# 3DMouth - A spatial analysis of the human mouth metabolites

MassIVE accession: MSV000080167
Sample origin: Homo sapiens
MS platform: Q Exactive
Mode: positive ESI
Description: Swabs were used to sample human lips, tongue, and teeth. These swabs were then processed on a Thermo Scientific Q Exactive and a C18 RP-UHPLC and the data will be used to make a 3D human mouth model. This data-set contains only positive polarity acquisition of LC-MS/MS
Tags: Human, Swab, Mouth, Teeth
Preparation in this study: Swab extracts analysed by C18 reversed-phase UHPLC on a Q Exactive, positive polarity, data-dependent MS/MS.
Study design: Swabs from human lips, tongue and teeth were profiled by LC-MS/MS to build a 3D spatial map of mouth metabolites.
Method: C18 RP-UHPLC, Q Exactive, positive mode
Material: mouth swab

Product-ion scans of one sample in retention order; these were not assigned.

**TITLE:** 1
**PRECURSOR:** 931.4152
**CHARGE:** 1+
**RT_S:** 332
#mz,norm. int.
83.050,1
91.928,1
103.077,2
111.044,5
114.093,3
129.056,1
149.072,1
155.070,17
156.076,3
158.119,2
173.081,5
174.086,1
175.089,1
217.107,4
218.112,1
219.077,4
220.081,1
261.137,2
270.318,1
433.213,2
434.214,1
931.414,100

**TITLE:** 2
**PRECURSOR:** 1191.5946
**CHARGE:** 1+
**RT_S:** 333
#mz,norm. int.
83.050,7
111.044,15
123.081,25
124.084,2
127.075,4
129.055,4
149.071,11
155.070,100
156.074,7
173.081,21
199.097,3
217.107,25
218.110,2
261.133,2
271.144,13
272.147,2
327.206,6
389.180,6
433.206,8
821.379,4
865.405,22
866.409,11

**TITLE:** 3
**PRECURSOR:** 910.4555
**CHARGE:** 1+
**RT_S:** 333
#mz,norm. int.
83.050,6
111.044,16
127.075,4
129.055,4
155.070,100
156.074,11
173.081,24
174.084,2
199.096,3
217.107,26
218.110,3
261.133,5
389.180,6
433.207,7
865.405,11
866.409,3
910.447,3

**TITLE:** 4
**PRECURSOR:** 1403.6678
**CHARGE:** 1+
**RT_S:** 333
#mz,norm. int.
83.050,8
101.060,2
111.044,14
113.060,2
127.075,5
129.055,5
155.070,100
156.074,7
173.081,25
199.096,3
217.107,27
218.110,2
261.133,9
389.181,6
433.206,13
434.210,2
477.233,4
649.306,7
650.309,2
865.404,3

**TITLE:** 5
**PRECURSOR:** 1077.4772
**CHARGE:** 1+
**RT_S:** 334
#mz,norm. int.
83.050,6
107.070,5
111.044,22
129.055,6
149.071,28
155.070,100
156.073,8
173.081,24
175.050,5
175.087,7
193.097,25
213.102,5
217.107,29
219.076,35
231.113,8
241.097,8
259.107,30
260.111,5
261.133,5
303.133,8
365.170,19
433.206,9

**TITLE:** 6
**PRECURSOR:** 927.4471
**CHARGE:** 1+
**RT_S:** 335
#mz,norm. int.
83.050,7
83.086,2
101.060,3
111.044,19
127.075,5
129.055,5
155.070,100
156.074,10
173.081,31
174.084,2
199.096,4
217.107,31
218.110,4
219.076,3
261.133,8
389.181,8
401.180,3
433.207,11
434.211,3
477.232,3
496.205,3
649.306,3

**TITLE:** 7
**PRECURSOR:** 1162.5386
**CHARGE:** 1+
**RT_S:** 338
#mz,norm. int.
83.050,6
111.044,17
127.075,4
129.055,5
155.070,100
156.073,8
173.081,27
199.096,4
217.107,35
218.110,4
219.076,38
220.079,4
261.133,7
263.102,4
281.113,5
325.139,4
389.180,6
433.206,14
434.210,3
435.174,4
649.305,6
650.309,3

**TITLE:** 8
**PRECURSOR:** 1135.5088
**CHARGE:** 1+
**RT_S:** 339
#mz,norm. int.
103.077,2
111.045,1
155.070,5
156.076,1
173.082,1
217.109,1
270.288,1
270.315,9
271.319,3
285.013,1
399.165,1
469.215,1
473.204,1
543.249,1
685.314,1
689.308,1
831.378,1
906.412,1
1135.513,100

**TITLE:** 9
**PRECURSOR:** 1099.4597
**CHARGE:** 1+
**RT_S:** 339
#mz,norm. int.
83.050,1
111.045,6
113.061,1
127.077,1
129.056,1
155.070,29
173.081,8
217.107,9
219.077,7
261.137,1
337.278,1
389.186,3
433.216,3
455.186,1
475.213,1
605.294,1
641.568,1
777.369,1
925.429,1
951.411,3
952.413,1
1099.457,100

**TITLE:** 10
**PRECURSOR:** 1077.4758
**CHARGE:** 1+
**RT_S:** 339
#mz,norm. int.
83.050,7
107.071,5
111.044,23
129.055,5
149.071,32
155.070,100
156.073,8
173.081,28
175.050,7
175.087,9
193.097,25
213.102,8
217.107,33
219.076,35
231.113,8
241.097,6
259.107,35
261.133,7
303.133,7
323.113,9
365.170,19
433.206,11

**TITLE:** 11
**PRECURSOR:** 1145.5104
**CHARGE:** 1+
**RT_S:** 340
#mz,norm. int.
83.050,7
107.071,2
111.044,17
127.075,4
129.055,6
155.070,100
156.074,8
173.081,26
199.096,3
217.107,31
218.110,3
219.076,35
220.080,4
261.133,7
263.102,4
281.112,4
325.139,4
389.180,5
433.206,12
434.210,2
435.175,4
649.306,5

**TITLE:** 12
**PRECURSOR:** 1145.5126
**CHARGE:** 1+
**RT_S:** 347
#mz,norm. int.
83.050,7
107.070,3
111.044,18
127.075,5
129.055,4
155.070,100
156.073,8
173.081,27
199.096,3
217.107,31
218.110,3
219.076,37
220.079,4
261.133,7
263.102,4
281.113,5
325.139,5
389.180,5
433.206,11
434.209,3
435.174,4
649.306,5

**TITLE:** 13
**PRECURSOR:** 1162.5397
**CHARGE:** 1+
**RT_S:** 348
#mz,norm. int.
83.050,6
107.070,3
111.044,17
127.075,4
129.055,5
155.070,100
156.073,8
173.081,27
199.096,3
217.107,33
218.110,3
219.076,39
220.079,5
261.133,7
263.102,4
281.113,6
325.139,5
389.180,5
433.206,13
434.210,3
435.174,4
649.306,6

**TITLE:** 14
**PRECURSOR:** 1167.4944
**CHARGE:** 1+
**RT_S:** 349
#mz,norm. int.
91.927,1
103.077,1
104.109,2
111.045,2
155.070,7
156.076,2
158.119,1
173.084,2
184.076,2
217.111,2
219.080,2
220.082,1
261.136,1
473.203,1
520.347,1
543.245,1
592.740,1
594.739,1
1123.521,2
1124.515,1
1167.493,100

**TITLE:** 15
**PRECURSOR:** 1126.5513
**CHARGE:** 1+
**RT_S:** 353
#mz,norm. int.
83.050,7
101.060,2
111.044,16
113.060,2
127.075,4
129.055,5
155.070,100
156.074,10
173.081,23
174.084,2
199.096,3
217.107,21
218.110,2
261.133,3
389.180,4
433.207,5
1081.505,3

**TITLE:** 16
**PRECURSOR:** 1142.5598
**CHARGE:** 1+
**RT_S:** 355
#mz,norm. int.
83.050,7
101.060,2
111.044,15
113.060,2
127.076,4
129.055,5
155.070,100
156.074,8
173.081,25
199.096,3
217.107,21
261.133,4
389.180,4
433.207,6

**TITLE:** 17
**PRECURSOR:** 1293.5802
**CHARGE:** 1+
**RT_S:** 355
#mz,norm. int.
83.050,7
111.044,21
129.055,6
149.071,25
155.070,100
156.074,7
173.081,24
175.050,4
175.087,8
193.097,22
217.107,27
219.076,29
231.116,7
241.097,8
259.107,29
261.133,6
285.128,4
303.134,7
347.159,4
365.170,17
389.180,4
433.206,8

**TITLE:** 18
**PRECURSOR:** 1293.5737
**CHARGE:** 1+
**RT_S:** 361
#mz,norm. int.
83.051,6
111.044,22
149.071,26
155.070,100
156.074,7
173.081,24
175.053,6
175.087,6
193.097,20
213.102,6
215.121,5
217.107,28
219.076,28
231.116,7
241.097,6
259.108,35
260.111,4
261.133,6
303.134,6
323.113,7
365.170,15
433.206,11

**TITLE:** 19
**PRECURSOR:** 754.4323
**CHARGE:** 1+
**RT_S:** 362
#mz,norm. int.
83.050,7
89.060,22
103.076,95
111.044,21
129.055,7
133.086,13
147.047,9
147.101,27
149.071,15
155.070,100
156.074,9
173.081,32
193.097,8
217.107,34
219.076,18
259.108,6
261.133,8
385.243,8
389.181,7
397.212,27
398.215,8
433.207,12

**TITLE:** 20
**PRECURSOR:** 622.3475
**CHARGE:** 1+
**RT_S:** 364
#mz,norm. int.
89.060,7
95.016,5
103.076,100
104.079,5
111.044,9
133.086,4
147.047,13
147.102,29
155.070,32
173.081,12
191.073,5
195.050,9
208.102,5
217.107,13
225.043,5
237.079,14
238.080,4
249.079,4
255.090,6
281.105,4
285.010,5
433.207,4

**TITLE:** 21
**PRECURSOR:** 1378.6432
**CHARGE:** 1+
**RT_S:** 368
#mz,norm. int.
83.050,7
111.044,17
127.075,4
129.055,5
155.070,100
156.073,7
173.081,24
199.096,3
217.107,29
218.110,3
219.076,33
220.080,3
261.133,6
263.102,3
281.113,4
325.139,5
389.180,5
433.206,11
434.210,2
435.175,4
477.232,2
649.306,5

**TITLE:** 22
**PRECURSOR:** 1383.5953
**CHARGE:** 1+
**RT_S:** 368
#mz,norm. int.
83.050,2
91.927,6
111.045,7
155.070,36
156.075,7
157.077,1
158.119,2
173.082,8
184.075,2
217.109,7
218.111,1
219.078,6
219.114,2
220.081,2
339.293,5
438.041,1
543.246,2
622.956,1
691.323,1
939.383,1
1049.648,2
1383.595,100

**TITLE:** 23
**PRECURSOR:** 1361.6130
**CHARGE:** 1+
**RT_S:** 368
#mz,norm. int.
83.050,7
107.070,2
111.044,17
113.060,3
127.075,5
129.055,6
155.070,100
156.074,7
173.081,25
199.096,3
217.107,27
218.110,2
219.076,33
220.079,3
261.133,6
263.102,4
281.113,4
325.139,5
389.180,5
433.207,10
435.174,3
649.306,4

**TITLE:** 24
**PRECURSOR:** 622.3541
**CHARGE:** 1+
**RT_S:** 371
#mz,norm. int.
83.050,5
85.065,7
89.060,21
103.076,53
111.044,12
129.091,82
130.094,7
133.086,16
147.101,16
155.070,100
156.073,9
173.081,13
217.107,19
219.076,6
253.164,36
285.010,5
345.191,5
397.212,24
398.215,7
433.206,5
561.290,35
562.294,13

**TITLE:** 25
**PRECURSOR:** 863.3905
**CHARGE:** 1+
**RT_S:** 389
#mz,norm. int.
83.050,7
89.060,2
101.060,3
103.076,5
111.044,18
113.060,3
127.076,5
129.055,6
149.071,5
155.070,100
156.074,11
173.081,24
174.084,3
193.097,3
199.096,3
217.107,22
218.110,4
219.077,5
259.107,2
261.134,3
389.180,5
433.207,6

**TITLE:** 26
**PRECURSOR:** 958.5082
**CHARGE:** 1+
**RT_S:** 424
#mz,norm. int.
89.060,10
103.076,100
104.079,5
111.044,7
133.086,6
147.047,7
147.101,21
155.070,31
173.081,9
217.107,8
268.978,6
283.030,21
284.031,5
285.010,24
286.010,5
297.046,95
298.046,27
299.043,8
301.040,6
303.019,6
309.045,5
341.073,5

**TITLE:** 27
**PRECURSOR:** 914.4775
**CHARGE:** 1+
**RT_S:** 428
#mz,norm. int.
89.060,10
103.076,94
104.079,4
111.044,9
133.086,5
147.047,6
147.101,19
155.070,35
173.081,9
217.107,10
268.977,5
283.030,20
285.009,21
285.045,4
286.010,5
297.046,100
298.046,27
299.044,8
301.041,6
303.019,5
309.045,5
341.072,4

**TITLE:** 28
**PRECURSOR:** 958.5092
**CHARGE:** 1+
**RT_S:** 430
#mz,norm. int.
83.050,4
89.060,12
103.076,83
104.079,5
111.044,12
133.068,5
133.086,5
147.102,18
155.070,42
173.081,12
217.107,11
268.977,6
283.030,26
284.030,6
285.009,27
286.009,7
297.046,100
298.047,26
299.043,7
301.041,6
303.019,5
309.046,7

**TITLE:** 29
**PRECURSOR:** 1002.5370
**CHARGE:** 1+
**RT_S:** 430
#mz,norm. int.
89.060,9
103.076,100
104.079,5
111.044,8
133.086,5
147.047,7
147.102,20
155.070,31
173.081,10
217.107,9
268.978,7
283.030,25
284.031,6
285.009,29
286.010,7
297.046,97
298.046,25
299.043,8
301.041,6
303.019,7
309.045,6
341.073,5

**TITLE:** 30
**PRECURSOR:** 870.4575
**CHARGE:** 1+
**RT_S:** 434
#mz,norm. int.
89.060,10
103.076,86
104.079,4
111.044,6
133.086,5
147.047,5
147.101,17
155.070,28
173.081,9
217.107,7
268.978,5
283.030,20
284.031,5
285.009,20
285.045,4
286.010,5
297.046,100
298.046,27
299.042,7
301.040,5
303.020,5
309.046,4

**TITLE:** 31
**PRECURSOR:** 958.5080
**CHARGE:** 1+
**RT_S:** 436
#mz,norm. int.
89.060,9
103.076,100
111.044,12
133.086,6
147.047,6
147.101,21
155.070,60
156.074,5
173.081,16
217.107,16
268.978,6
283.030,23
284.031,5
285.009,23
286.010,5
297.046,99
298.046,26
299.043,8
301.041,7
303.019,6
341.072,5
433.206,6

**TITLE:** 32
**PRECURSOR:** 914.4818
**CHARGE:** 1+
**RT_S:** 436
#mz,norm. int.
89.060,9
95.016,4
103.076,89
104.079,5
111.044,7
133.086,5
147.047,5
147.101,17
155.070,27
173.081,7
217.107,7
268.978,7
283.030,22
284.031,6
285.010,23
286.010,5
297.046,100
298.046,27
299.043,8
301.041,6
303.019,5
309.046,5

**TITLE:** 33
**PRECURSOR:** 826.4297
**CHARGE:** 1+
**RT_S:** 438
#mz,norm. int.
89.060,14
95.016,5
103.076,100
104.079,5
111.044,8
133.086,9
147.047,6
147.102,19
155.070,34
173.081,11
193.097,5
217.107,11
268.978,4
281.247,5
283.030,18
284.030,5
285.009,16
286.011,5
297.046,91
298.046,25
299.043,8
301.041,5

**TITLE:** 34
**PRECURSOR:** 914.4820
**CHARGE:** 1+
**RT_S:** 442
#mz,norm. int.
89.060,12
95.016,5
103.076,100
104.079,5
111.044,5
133.086,6
147.047,6
147.102,21
155.070,26
173.081,7
217.107,6
268.978,5
283.030,17
284.030,4
285.009,18
286.011,5
297.046,87
298.046,25
299.043,7
301.041,6
303.018,4
341.072,5

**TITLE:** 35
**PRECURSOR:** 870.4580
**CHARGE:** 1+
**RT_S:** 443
#mz,norm. int.
83.050,8
89.060,9
103.076,78
111.044,22
129.055,6
147.047,5
147.102,15
155.070,100
156.074,9
173.081,27
208.102,11
217.107,28
261.133,7
283.030,14
285.009,14
297.046,78
298.046,20
299.042,6
301.041,5
316.152,6
389.181,7
433.206,11

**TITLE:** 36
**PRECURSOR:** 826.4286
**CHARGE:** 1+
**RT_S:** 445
#mz,norm. int.
89.060,12
95.016,4
103.076,100
104.079,6
111.044,7
133.086,5
147.047,5
147.102,19
155.070,29
173.081,8
193.097,3
217.107,8
268.978,4
283.030,17
284.031,4
285.009,16
286.010,4
297.046,92
298.046,25
299.043,8
301.040,5
341.072,4

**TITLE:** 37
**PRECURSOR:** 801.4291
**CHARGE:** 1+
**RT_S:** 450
#mz,norm. int.
83.051,2
87.045,2
91.059,2
95.016,3
103.076,37
104.079,2
111.045,4
133.086,3
145.070,1
147.047,3
147.102,7
149.073,2
155.070,12
173.083,4
193.100,1
217.107,5
219.080,2
281.252,3
282.251,2
285.014,1
359.035,1
801.427,100

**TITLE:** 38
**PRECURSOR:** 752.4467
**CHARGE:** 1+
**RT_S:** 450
#mz,norm. int.
87.045,5
89.060,12
91.058,4
95.016,3
103.076,100
104.079,5
115.076,5
117.091,4
133.086,7
147.047,11
147.102,28
159.102,5
167.055,2
181.071,3
191.073,4
207.087,5
221.084,7
239.095,32
240.096,7
251.112,4
263.112,3
752.446,6

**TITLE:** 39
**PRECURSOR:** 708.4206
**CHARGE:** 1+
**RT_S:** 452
#mz,norm. int.
87.045,4
89.060,10
91.058,4
95.016,3
103.076,100
104.079,5
115.076,4
117.091,3
133.086,6
147.047,11
147.101,25
155.070,3
159.102,4
181.071,3
191.073,4
207.087,5
221.084,6
239.095,27
240.095,6
251.113,4
263.112,3
708.421,6

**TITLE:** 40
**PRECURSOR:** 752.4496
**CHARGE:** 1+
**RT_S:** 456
#mz,norm. int.
87.045,5
89.060,15
91.058,5
95.016,4
103.076,100
104.079,6
115.076,4
117.091,4
133.086,9
147.047,9
147.101,27
155.070,5
159.101,3
191.073,4
207.087,4
221.084,5
239.095,26
240.095,6
299.061,29
300.062,20
301.059,13
752.448,6

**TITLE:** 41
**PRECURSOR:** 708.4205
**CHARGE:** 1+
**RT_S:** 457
#mz,norm. int.
87.045,4
89.060,10
91.058,3
95.016,3
103.076,100
104.079,5
115.076,4
117.091,3
133.086,6
147.047,10
147.102,27
159.102,4
181.071,3
191.073,5
207.087,4
221.084,5
239.095,26
240.096,6
251.113,5
263.112,3
299.061,3
708.421,7

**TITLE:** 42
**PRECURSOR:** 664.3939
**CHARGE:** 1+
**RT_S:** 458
#mz,norm. int.
87.045,3
89.060,8
91.058,3
95.016,3
103.076,100
104.079,6
115.075,4
117.091,3
133.086,5
147.047,13
147.101,22
159.102,4
181.071,4
191.073,4
207.087,6
221.084,5
235.099,2
239.095,25
240.095,6
251.113,5
263.111,2
664.394,6

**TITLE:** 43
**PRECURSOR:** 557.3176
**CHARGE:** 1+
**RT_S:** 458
#mz,norm. int.
87.045,5
89.060,9
91.058,2
95.016,9
103.076,100
104.080,6
115.076,4
117.091,3
121.032,2
133.086,5
147.047,17
147.102,15
159.102,2
163.060,2
165.058,3
167.055,4
169.035,3
181.071,7
191.073,4
207.087,5
251.112,2
447.347,2

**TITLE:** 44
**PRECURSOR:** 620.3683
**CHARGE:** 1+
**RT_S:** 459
#mz,norm. int.
87.045,3
89.060,8
91.058,3
95.016,3
103.076,100
104.079,5
115.076,4
133.086,4
147.047,11
147.101,26
159.101,4
181.071,6
191.073,4
193.071,2
207.087,10
221.084,5
235.099,3
239.095,23
240.095,6
251.113,9
263.112,3
620.367,6

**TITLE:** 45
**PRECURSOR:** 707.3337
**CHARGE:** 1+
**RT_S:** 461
#mz,norm. int.
87.045,3
89.060,14
91.058,3
95.016,3
103.076,62
104.079,3
117.091,3
133.086,8
147.047,4
147.101,16
155.070,4
221.084,4
239.095,17
281.050,7
283.029,6
299.061,100
300.062,29
301.059,9
447.347,2

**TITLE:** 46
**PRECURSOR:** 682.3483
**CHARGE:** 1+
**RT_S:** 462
#mz,norm. int.
87.045,4
89.060,21
91.058,4
95.016,4
103.076,97
104.079,8
133.086,12
147.047,6
147.102,25
155.070,8
173.081,4
217.106,4
281.050,4
282.051,6
283.053,5
299.062,53
300.062,83
301.059,100
302.060,21
303.058,5
359.028,3
447.347,3

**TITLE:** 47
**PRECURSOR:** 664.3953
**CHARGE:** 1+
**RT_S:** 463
#mz,norm. int.
87.045,4
89.060,14
91.058,4
95.016,4
103.076,100
104.079,6
115.076,4
133.086,8
147.047,11
147.102,24
155.070,8
191.073,4
207.087,5
221.084,5
239.095,26
240.095,6
251.113,5
299.062,30
300.062,26
301.059,18
649.305,3
664.394,6

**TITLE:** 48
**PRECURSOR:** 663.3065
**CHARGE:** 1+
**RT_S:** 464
#mz,norm. int.
87.045,2
89.060,13
91.058,4
95.016,3
103.076,66
104.079,3
133.086,7
147.047,6
147.101,16
191.073,2
207.087,2
221.084,4
239.095,19
251.113,2
281.050,6
283.029,6
299.061,100
300.062,29
301.059,11
447.347,2

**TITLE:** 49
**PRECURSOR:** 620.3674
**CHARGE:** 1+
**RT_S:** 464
#mz,norm. int.
87.045,3
89.060,7
91.058,3
95.016,3
103.076,100
104.079,5
115.076,4
133.086,4
147.047,10
147.102,28
159.102,4
163.060,2
181.071,6
191.073,4
207.087,10
221.084,4
235.099,3
239.095,23
240.095,5
251.113,9
263.112,3
620.367,7

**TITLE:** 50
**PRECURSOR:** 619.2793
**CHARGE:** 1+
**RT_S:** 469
#mz,norm. int.
87.045,2
89.060,13
91.058,6
95.016,4
103.076,58
104.079,3
133.086,8
147.047,7
147.101,14
191.073,2
207.087,2
221.084,4
239.095,23
240.095,2
251.113,3
281.050,7
283.029,7
285.006,2
299.061,100
300.062,29
301.059,10
309.278,5

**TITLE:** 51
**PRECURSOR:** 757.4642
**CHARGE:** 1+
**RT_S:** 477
#mz,norm. int.
87.045,2
89.060,5
91.058,2
95.016,3
103.076,31
104.079,2
111.044,2
117.091,1
133.086,4
147.047,3
147.101,7
155.070,7
173.081,2
217.107,2
225.043,1
283.263,10
285.008,1
344.976,2
345.152,3
415.037,1
453.307,1
757.460,100

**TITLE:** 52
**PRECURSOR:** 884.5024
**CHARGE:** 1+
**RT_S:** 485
#mz,norm. int.
87.045,3
89.060,5
91.058,2
95.016,3
103.076,100
104.079,5
133.086,2
147.047,5
147.101,26
155.070,8
173.081,3
181.071,5
207.087,7
217.107,3
225.043,6
251.113,5
307.263,5

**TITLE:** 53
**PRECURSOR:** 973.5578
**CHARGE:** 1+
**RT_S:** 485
#mz,norm. int.
87.045,5
89.060,12
91.059,4
95.017,5
103.076,100
104.080,6
111.044,5
115.077,3
117.093,3
129.056,3
133.086,7
147.047,7
147.101,18
155.070,21
173.081,7
217.107,6
225.042,6
227.025,3
299.067,3
371.071,3
561.252,5
973.560,74

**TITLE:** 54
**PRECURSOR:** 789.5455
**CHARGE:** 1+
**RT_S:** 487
#mz,norm. int.
87.044,5
89.060,16
91.058,7
95.016,8
103.076,100
104.079,6
117.091,3
133.086,10
145.068,3
147.047,8
147.101,22
155.070,9
173.081,3
177.112,3
191.073,3
195.050,3
217.106,3
225.042,5
309.278,5
344.976,5
431.326,3
507.278,5

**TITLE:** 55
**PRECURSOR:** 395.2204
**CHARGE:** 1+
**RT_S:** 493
#mz,norm. int.
116.973,32
116.986,21
131.000,21
145.016,20
158.995,30
173.011,58
174.992,69
177.008,45
185.011,19
187.029,23
189.006,81
191.004,21
191.024,19
203.021,24
313.167,24
331.178,100
332.180,24
333.173,31
349.188,83
350.191,19
351.184,28
367.199,29

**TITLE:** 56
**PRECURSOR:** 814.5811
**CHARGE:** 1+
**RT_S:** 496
#mz,norm. int.
87.045,4
89.060,43
95.016,3
103.076,100
104.079,6
133.086,34
147.047,3
147.101,31
149.071,6
155.070,8
177.112,10
193.097,6
297.279,5
309.279,5
385.243,23
386.246,4
413.314,7
414.319,3
457.342,51
458.346,18
501.368,3
797.554,3

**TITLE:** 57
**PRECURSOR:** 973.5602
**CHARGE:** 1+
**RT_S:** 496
#mz,norm. int.
87.045,2
89.060,7
91.058,8
95.016,2
103.076,39
104.079,2
111.046,2
133.088,4
147.047,3
147.102,9
155.070,7
173.081,2
217.107,2
225.043,2
268.983,2
270.315,2
285.009,9
355.069,15
356.070,2
373.081,2
561.251,7
973.560,100

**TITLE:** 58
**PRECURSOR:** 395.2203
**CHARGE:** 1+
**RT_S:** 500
#mz,norm. int.
103.076,26
116.972,29
145.018,20
158.995,23
173.011,51
174.990,70
176.988,19
177.008,39
185.011,19
187.029,22
189.006,71
191.004,22
191.024,22
203.021,26
313.168,27
331.178,100
332.180,25
333.173,35
349.188,93
350.191,21
351.184,29
367.198,30

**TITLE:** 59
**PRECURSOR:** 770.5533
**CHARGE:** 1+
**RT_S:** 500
#mz,norm. int.
87.045,4
89.060,37
91.058,2
95.017,4
103.076,100
104.080,5
133.086,29
147.049,4
147.101,34
148.107,2
149.071,6
155.070,5
173.081,3
177.112,10
193.100,5
297.284,3
309.279,7
341.217,29
342.220,5
413.315,6
457.342,34
458.345,13

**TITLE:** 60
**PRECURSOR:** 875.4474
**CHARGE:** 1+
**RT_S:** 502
#mz,norm. int.
87.045,4
89.060,12
91.058,3
95.016,6
103.076,96
104.079,5
111.044,2
117.091,3
133.086,6
147.047,7
147.101,19
155.070,9
173.081,2
177.112,3
191.073,3
200.237,3
217.107,3
225.042,5
299.062,4
309.279,3
447.346,2
875.445,100

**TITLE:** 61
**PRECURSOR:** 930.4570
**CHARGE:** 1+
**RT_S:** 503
#mz,norm. int.
87.044,4
89.060,18
91.058,50
103.076,76
104.079,4
117.091,4
133.086,11
147.047,3
147.101,21
155.070,5
268.978,9
285.009,53
286.010,13
287.009,3
303.020,9
355.070,100
356.070,32
357.068,11
373.080,14
374.081,5
447.347,3
930.453,3

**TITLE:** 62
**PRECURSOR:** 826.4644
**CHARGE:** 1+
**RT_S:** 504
#mz,norm. int.
87.045,4
89.060,11
91.058,6
95.016,3
103.076,100
104.079,5
115.075,4
117.091,4
133.086,6
147.047,10
147.101,27
159.101,4
191.073,4
225.043,33
226.043,5
227.022,5
237.079,6
255.089,3
295.103,3
309.278,6
313.113,4
826.464,5

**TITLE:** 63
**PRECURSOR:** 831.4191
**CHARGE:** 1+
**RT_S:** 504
#mz,norm. int.
87.044,3
89.060,7
91.058,2
95.016,4
103.076,64
104.079,4
117.091,2
133.086,4
147.047,5
147.101,13
155.070,5
173.081,2
177.112,2
191.073,2
195.050,1
217.107,2
225.043,3
285.009,1
299.061,2
309.278,2
831.419,100
